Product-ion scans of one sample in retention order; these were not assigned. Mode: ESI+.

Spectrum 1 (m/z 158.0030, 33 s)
**++++, over 70%** 106.9918 / 125.0023
**+++, 30 to 70%** 97.0075
**++, 10 to 30%** 78.9971
**+, up to 10%** 130.0076 / 148.0183 / 158.0026

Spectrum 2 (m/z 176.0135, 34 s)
**++++, over 70%** 125.0024
**+++, 30 to 70%** 106.9919
**++, 10 to 30%** 97.0076 / 158.0028 / 176.0133
**+, up to 10%** 78.9971 / 120.0235 / 130.0078 / 148.0183 / 166.0287

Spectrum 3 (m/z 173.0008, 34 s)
**++++, over 70%** 122.0193 / 150.0152
**++, 10 to 30%** 99.0033 / 128.0194 / 132.0039 / 141.0015 / 158.9901
**+, up to 10%** 97.0077 / 100.0243 / 131.9060 / 138.0006 / 144.9923 / 146.0298 / 166.9712

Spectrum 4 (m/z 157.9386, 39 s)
**++++, over 70%** 125.0026
**+++, 30 to 70%** 97.0077 / 106.9920
**++, 10 to 30%** 78.9973
**+, up to 10%** 130.0080 / 148.0185

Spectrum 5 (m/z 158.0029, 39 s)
**++++, over 70%** 125.0025
**+++, 30 to 70%** 97.0077 / 106.9920
**++, 10 to 30%** 78.9972
**+, up to 10%** 84.9598 / 120.0237 / 130.0079 / 148.0184 / 158.0029

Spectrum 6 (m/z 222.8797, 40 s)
**++++, over 70%** 164.9207
**+, up to 10%** 96.9219 / 102.0223 / 179.1180 / 181.9781 / 199.9888 / 205.0625 / 205.0972 / 205.1348

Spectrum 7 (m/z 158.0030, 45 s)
**++++, over 70%** 125.0025
**+++, 30 to 70%** 97.0076 / 106.9920
**++, 10 to 30%** 78.9972
**+, up to 10%** 84.9598 / 120.0237 / 130.0078 / 148.0185 / 158.0029

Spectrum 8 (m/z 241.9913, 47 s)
**++++, over 70%** 130.0080 / 148.0185
**+++, 30 to 70%** 139.0182
**++, 10 to 30%** 97.0077 / 111.0233 / 121.0077
**+, up to 10%** 78.9973 / 93.0127 / 120.0236 / 162.0343 / 190.9540 / 209.9648 / 218.9757 / 227.9755

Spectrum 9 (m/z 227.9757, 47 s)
**++++, over 70%** 148.0186
**+++, 30 to 70%** 130.0080
**++, 10 to 30%** 97.0077 / 120.0237
**+, up to 10%** 78.9973 / 102.0129 / 106.9918 / 125.0025 / 134.0392 / 166.0293 / 172.9429 / 190.9535 / 209.9640 / 227.9752

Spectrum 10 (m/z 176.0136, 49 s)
**++++, over 70%** 125.0025
**+++, 30 to 70%** 106.9920
**++, 10 to 30%** 97.0077 / 158.0030 / 176.0135
**+, up to 10%** 78.9972 / 120.0237 / 130.0079 / 148.0185

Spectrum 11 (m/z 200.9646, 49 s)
**++++, over 70%** 111.0234 / 139.0182
**+++, 30 to 70%** 121.0077
**++, 10 to 30%** 97.0077
**+, up to 10%** 78.9973 / 93.0127 / 106.9921 / 118.8806 / 120.0237 / 125.0028 / 134.0395 / 149.0026 / 162.0342 / 190.9530

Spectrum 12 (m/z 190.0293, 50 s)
**++++, over 70%** 125.0026
**+++, 30 to 70%** 106.9920 / 158.0030
**++, 10 to 30%** 97.0077 / 111.0233 / 121.0077 / 139.0182 / 176.0135
**+, up to 10%** 78.9973 / 96.0237 / 110.0393 / 148.0185 / 149.0023 / 167.0132

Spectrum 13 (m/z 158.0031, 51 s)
**++++, over 70%** 125.0024
**+++, 30 to 70%** 97.0076 / 106.9919
**++, 10 to 30%** 78.9972
**+, up to 10%** 130.0078 / 148.0184 / 158.0028

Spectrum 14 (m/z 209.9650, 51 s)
**++++, over 70%** 148.0185
**+++, 30 to 70%** 130.0080
**++, 10 to 30%** 97.0077 / 120.0236
**+, up to 10%** 78.9973 / 102.0129 / 171.0344 / 172.9425 / 190.9534

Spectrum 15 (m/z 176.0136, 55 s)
**++++, over 70%** 125.0025
**+++, 30 to 70%** 106.9920
**++, 10 to 30%** 97.0077 / 158.0030 / 176.0135
**+, up to 10%** 78.9972 / 100.0758 / 118.0863 / 120.0237 / 130.0079 / 144.1019 / 148.0185

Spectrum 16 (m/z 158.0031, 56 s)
**++++, over 70%** 125.0024
**+++, 30 to 70%** 97.0076 / 106.9919
**++, 10 to 30%** 78.9972
**+, up to 10%** 120.0235 / 130.0078 / 148.0184 / 158.0028

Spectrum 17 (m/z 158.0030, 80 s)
**++++, over 70%** 125.0025
**+++, 30 to 70%** 97.0076 / 106.9920
**+, up to 10%** 78.9972 / 130.0079 / 148.0185 / 158.0029

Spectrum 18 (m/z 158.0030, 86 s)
**++++, over 70%** 125.0025
**+++, 30 to 70%** 97.0077 / 106.9920
**+, up to 10%** 78.9972 / 130.0079 / 148.0185 / 158.0029

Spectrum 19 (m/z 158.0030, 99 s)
**++++, over 70%** 125.0025
**+++, 30 to 70%** 97.0077 / 106.9920
**++, 10 to 30%** 78.9972
**+, up to 10%** 130.0079 / 148.0184 / 158.0029

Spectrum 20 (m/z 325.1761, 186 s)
**++++, over 70%** 136.0758 / 153.1023 / 325.1791
**+++, 30 to 70%** 278.1389 / 307.1277
**++, 10 to 30%** 124.0758 / 155.0704 / 173.0961 / 218.1178 / 250.1438 / 262.1075 / 279.1320 / 307.1660 / 308.1129

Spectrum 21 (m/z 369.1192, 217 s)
**++++, over 70%** 287.1281 / 305.1031 / 333.1353 / 351.1124 / 369.1185
**+++, 30 to 70%** 215.1075 / 259.0965 / 277.1078 / 305.1406 / 323.1140 / 333.0985 / 334.1309 / 351.1513 / 352.1428

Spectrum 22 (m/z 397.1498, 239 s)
**++++, over 70%** 315.1231 / 333.1345 / 361.1284 / 379.1413 / 397.1522
**+++, 30 to 70%** 215.1073 / 227.1069 / 269.1175 / 273.1125 / 287.1283 / 297.1125 / 333.0967 / 343.1183 / 380.1351

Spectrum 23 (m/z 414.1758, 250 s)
**++++, over 70%** 361.1285 / 379.1391
**+++, 30 to 70%** 315.1227 / 333.1336 / 351.1443 / 397.1505
**++, 10 to 30%** 269.1177 / 273.1123 / 287.1281 / 305.1387 / 315.1594 / 333.0967 / 343.1179 / 379.1007

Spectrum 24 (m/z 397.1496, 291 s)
**++++, over 70%** 315.1225 / 333.1337 / 379.1363
**+++, 30 to 70%** 231.1018 / 241.1231 / 245.1170 / 259.1331 / 273.1123 / 287.1277 / 315.1589 / 343.1170 / 351.1442 / 361.1288 / 361.1651

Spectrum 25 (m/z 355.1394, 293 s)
**++++, over 70%** 245.1176 / 273.1125 / 291.1231 / 319.1180 / 337.1284
**+++, 30 to 70%** 189.0914 / 203.1068 / 217.1228 / 231.1018 / 231.1384 / 263.1277 / 273.1483 / 277.1078 / 319.1544

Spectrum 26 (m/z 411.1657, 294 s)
**++++, over 70%** 329.1390 / 347.1499 / 375.1446 / 393.1588 / 411.1682
**+++, 30 to 70%** 241.1232 / 269.1180 / 283.1332 / 287.1281 / 301.1435 / 311.1281 / 315.1235 / 357.1336 / 394.1536

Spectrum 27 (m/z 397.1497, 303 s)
**++++, over 70%** 315.1223 / 315.1592 / 333.1331 / 333.1700 / 361.1278 / 379.1328
**+++, 30 to 70%** 269.1181 / 287.1281 / 297.1482 / 305.1389 / 343.1549 / 351.1434 / 361.1657 / 379.1833

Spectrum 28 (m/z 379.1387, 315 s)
**++++, over 70%** 379.1368
**+++, 30 to 70%** 361.1659
**++, 10 to 30%** 241.1229 / 255.1387 / 269.1176 / 269.1538 / 287.1284 / 297.1489 / 315.1229 / 315.1595 / 333.1336 / 333.1710 / 343.1548 / 361.1273

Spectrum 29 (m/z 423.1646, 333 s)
**++++, over 70%** 423.1613
**+++, 30 to 70%** 359.1481 / 405.1504
**++, 10 to 30%** 173.0969 / 189.0912 / 215.1073 / 269.1523 / 299.1266 / 313.1423 / 341.1370 / 341.1742 / 377.1603 / 387.1382 / 387.1872

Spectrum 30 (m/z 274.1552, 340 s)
**++++, over 70%** 105.0336 / 162.0914
**+++, 30 to 70%** 190.0863
**+, up to 10%** 95.0492

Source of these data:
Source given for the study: environmental samples
Acquired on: Q Exactive
This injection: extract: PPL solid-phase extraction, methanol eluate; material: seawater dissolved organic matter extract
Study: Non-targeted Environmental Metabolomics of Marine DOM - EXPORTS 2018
